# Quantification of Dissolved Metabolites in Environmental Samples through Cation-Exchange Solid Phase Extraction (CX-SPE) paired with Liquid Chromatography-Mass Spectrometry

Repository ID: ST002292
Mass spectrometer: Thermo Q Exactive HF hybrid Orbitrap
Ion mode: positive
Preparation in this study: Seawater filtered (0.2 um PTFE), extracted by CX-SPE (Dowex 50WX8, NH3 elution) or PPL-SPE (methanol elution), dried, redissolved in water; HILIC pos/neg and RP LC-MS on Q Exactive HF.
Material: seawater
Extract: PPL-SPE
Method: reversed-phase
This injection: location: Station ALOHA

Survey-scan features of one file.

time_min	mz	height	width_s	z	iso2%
0.91	309.145	1.4e5	2	-	-
0.91	328.114	1.4e5	6	-	-
0.91	126.055	1.4e5	8	-	-
0.91	212.091	1.4e5	2	-	-
0.91	316.151	1.4e5	2	-	-
0.91	286.104	1.4e5	4	-	-
0.91	105.037	1.4e5	3	-	-
0.91	157.097	1.4e5	4	-	-
0.91	310.140	1.4e5	5	-	-
0.91	303.119	1.3e5	7	-	-
0.91	238.129	1.3e5	2	-	-
0.91	298.129	1.3e5	10	-	-
0.91	270.145	1.3e5	7	-	-
0.91	259.093	1.3e5	7	-	-
0.91	229.082	1.3e5	3	-	-
0.91	286.129	1.3e5	14	-	-
0.91	230.139	1.2e5	5	-	-
0.91	261.109	1.2e5	2	-	-
0.91	317.135	1.2e5	5	-	-
0.91	144.066	1.2e5	14	-	-
0.91	322.114	1.2e5	3	-	-
0.91	268.130	1.1e5	2	-	-
0.91	272.161	1.1e5	2	-	-
0.91	224.128	5.7e5	2	-	-
0.91	96.045	5.5e5	2	-	-
0.91	144.138	5.1e5	2	-	-
0.91	202.108	4.6e5	5	-	-
0.91	217.104	4.0e5	2	-	-
0.91	181.134	3.8e5	2	-	-
0.91	146.081	3.5e5	2	-	-
0.91	204.087	3.4e5	3	-	-
0.91	241.119	3.4e5	5	-	-
0.91	224.092	3.3e5	3	-	-
0.91	317.182	3.1e5	2	-	-
0.91	243.134	3.1e5	3	-	-
0.91	199.094	3.0e5	2	-	-
0.91	217.118	2.9e5	3	-	-
0.91	429.185	2.9e5	1	-	-
0.91	269.113	2.7e5	13	-	-
0.91	172.097	2.7e5	13	-	-
0.91	258.134	2.7e5	3	-	-
0.91	338.181	2.7e5	2	-	-
0.91	215.102	2.6e5	3	-	-
0.91	179.118	2.5e5	4	-	-
0.91	141.055	2.4e5	3	-	-
0.91	265.095	2.4e5	2	-	-
0.91	271.093	2.3e5	5	-	-
0.91	223.108	2.3e5	3	-	-
0.91	200.128	2.3e5	3	-	-
0.91	231.098	2.2e5	3	-	-
0.91	256.155	2.2e5	3	-	-
0.91	242.139	2.2e5	3	-	-
0.91	254.139	2.2e5	3	-	-
0.91	206.102	2.2e5	4	-	-
0.91	243.098	2.1e5	6	-	-
0.91	346.161	2.0e5	3	-	-
0.91	186.076	2.0e5	3	-	-
0.91	276.144	2.0e5	4	-	-
0.91	201.087	2.0e5	5	-	-
0.91	198.113	1.9e5	3	-	-
0.91	105.049	1.9e5	1	-	-
0.91	301.140	1.9e5	3	-	-
0.91	242.114	1.9e5	3	-	-
0.91	254.103	1.9e5	3	-	-
0.91	246.134	1.8e5	4	-	-
0.91	320.134	1.8e5	5	-	-
0.91	174.076	1.8e5	5	-	-
0.91	228.098	1.7e5	3	-	-
0.91	299.088	1.7e5	5	-	-
0.91	244.129	1.7e5	4	-	-
0.91	322.150	1.7e5	3	-	-
0.91	225.123	1.6e5	5	-	-
0.91	211.072	1.6e5	5	-	-
0.91	315.155	1.6e5	2	-	-
0.91	175.108	1.6e5	2	-	-
0.91	306.119	1.5e5	9	-	-
0.91	352.197	1.5e5	3	-	-
0.91	324.120	1.5e5	5	-	-
0.91	178.086	1.5e5	10	-	-
0.91	256.129	1.4e5	7	-	-
0.91	304.140	1.4e5	2	-	-
0.91	222.076	1.4e5	1	-	-
0.91	298.104	1.4e5	2	-	-
0.91	406.171	1.4e5	1	-	-
0.91	287.088	1.4e5	2	-	-
0.91	264.108	1.3e5	2	-	-
0.91	300.144	1.3e5	6	-	-
0.91	285.120	1.3e5	1	-	-
0.91	249.145	1.3e5	3	-	-
0.91	282.109	1.3e5	8	-	-
0.91	129.055	1.3e5	9	-	-
0.91	319.150	1.3e5	4	-	-
0.91	326.135	1.2e5	16	-	-
0.91	274.129	1.2e5	6	-	-
0.91	214.143	1.2e5	8	-	-
0.91	248.149	1.2e5	2	-	-
0.91	328.139	1.2e5	5	-	-
0.91	349.161	1.1e5	2	-	-
0.91	234.134	1.1e5	2	-	-
0.91	220.082	1.1e5	5	-	-
0.91	330.130	1.1e5	3	-	-
0.91	159.065	1.0e5	3	-	-
0.91	257.077	1.0e5	1	-	-
0.92	140.071	5.0e5	2	-	-
0.92	201.074	4.4e5	2	-	-
0.92	285.108	3.8e5	3	-	-
0.92	158.081	3.4e5	3	-	-
0.92	202.180	3.4e5	2	-	-
0.92	271.129	3.0e5	5	-	-
0.92	255.098	2.6e5	6	-	-
0.92	315.119	2.5e5	7	-	-
0.92	104.043	2.5e5	2	-	-
0.92	206.139	2.5e5	3	-	-
0.92	229.155	2.4e5	2	-	-
0.92	131.039	2.4e5	2	-	-
0.92	227.139	2.3e5	3	-	-
0.92	343.114	2.3e5	15	-	-
0.92	197.092	2.3e5	3	-	-
0.92	203.103	2.2e5	3	-	-
0.92	325.103	2.2e5	15	-	-
0.92	298.140	2.2e5	3	-	-
0.92	260.113	2.1e5	3	-	-
0.92	278.124	2.1e5	5	-	-
0.92	267.098	2.0e5	6	-	-
0.92	255.134	2.0e5	16	-	-
0.92	313.140	2.0e5	18	-	-
0.92	281.113	2.0e5	33	-	-
0.92	272.113	2.0e5	3	-	-
0.92	114.055	2.0e5	4	-	-
0.92	125.071	2.0e5	3	-	-
0.92	185.092	2.0e5	6	-	-
0.92	209.045	1.9e5	2	-	-
0.92	357.130	1.9e5	17	-	-
0.92	329.135	1.9e5	6	-	-
0.92	253.118	1.8e5	15	-	-
0.92	110.526	1.7e5	2	-	-
0.92	300.119	1.7e5	4	-	-
0.92	282.134	1.6e5	7	-	-
0.92	303.155	1.6e5	5	-	-
0.92	292.139	1.6e5	3	-	-
0.92	292.103	1.6e5	6	-	-
0.92	373.125	1.6e5	4	-	-
0.92	246.097	1.6e5	17	-	-
0.92	312.119	1.5e5	9	-	-
0.92	191.034	1.5e5	2	-	-
0.92	272.149	1.5e5	7	-	-
0.92	250.129	1.5e5	4	-	-
0.92	296.125	1.4e5	5	-	-
0.92	232.061	1.4e5	2	-	-
0.92	209.092	1.4e5	5	-	-
0.92	267.134	1.4e5	1	-	-
0.92	336.166	1.4e5	3	-	-
0.92	262.092	1.3e5	9	-	-
0.92	306.155	1.3e5	4	-	-
0.92	354.130	1.2e5	14	-	-
0.92	249.124	1.2e5	5	-	-
0.92	399.104	1.2e5	9	-	-
0.92	356.146	1.1e5	11	-	-
0.92	314.124	1.1e5	5	-	-
0.92	230.066	1.1e5	2	-	-
0.92	289.103	1.1e5	3	-	-
0.92	360.093	9.8e4	2	-	-
0.92	122.033	4.3e5	2	-	-
0.92	283.058	4.0e5	1	-	-
0.92	179.017	3.1e5	2	-	-
0.92	286.186	3.0e5	2	-	-
0.92	123.081	3.0e5	3	-	-
0.92	133.541	2.9e5	2	-	-
0.92	128.030	2.8e5	1	-	-
0.92	279.192	2.8e5	1	-	-
0.92	299.124	2.7e5	13	-	-
0.92	313.103	2.6e5	12	-	-
0.92	247.100	2.5e5	3	-	-
0.92	297.108	2.5e5	18	-	-
0.92	93.058	2.2e5	2	-	-
0.92	383.109	2.2e5	12	-	-
0.92	204.066	2.1e5	2	-	-
0.92	186.055	2.0e5	2	-	-
0.92	341.098	2.0e5	12	-	-
0.92	301.103	1.9e5	7	-	-
0.92	287.110	1.8e5	2	-	-
0.92	329.098	1.8e5	6	-	-
0.92	283.093	1.8e5	12	-	-
0.92	268.118	1.7e5	5	-	-
0.92	371.109	1.7e5	12	-	-
0.92	244.155	1.7e5	3	-	-
0.92	336.129	1.7e5	4	-	-
0.92	174.113	1.6e5	3	-	-
0.92	198.076	1.6e5	13	-	-
0.92	345.130	1.6e5	13	-	-
0.92	282.155	1.6e5	3	-	-
0.92	523.201	1.5e5	1	-	-
0.92	340.114	1.4e5	5	-	-
0.92	331.114	1.3e5	8	-	-
0.92	382.125	1.3e5	9	-	-
0.92	328.151	1.2e5	2	-	-
0.92	370.125	1.2e5	2	-	-
0.92	401.120	1.1e5	5	-	-
0.93	253.111	5.5e5	2	1	-
0.93	174.149	3.2e5	2	-	-
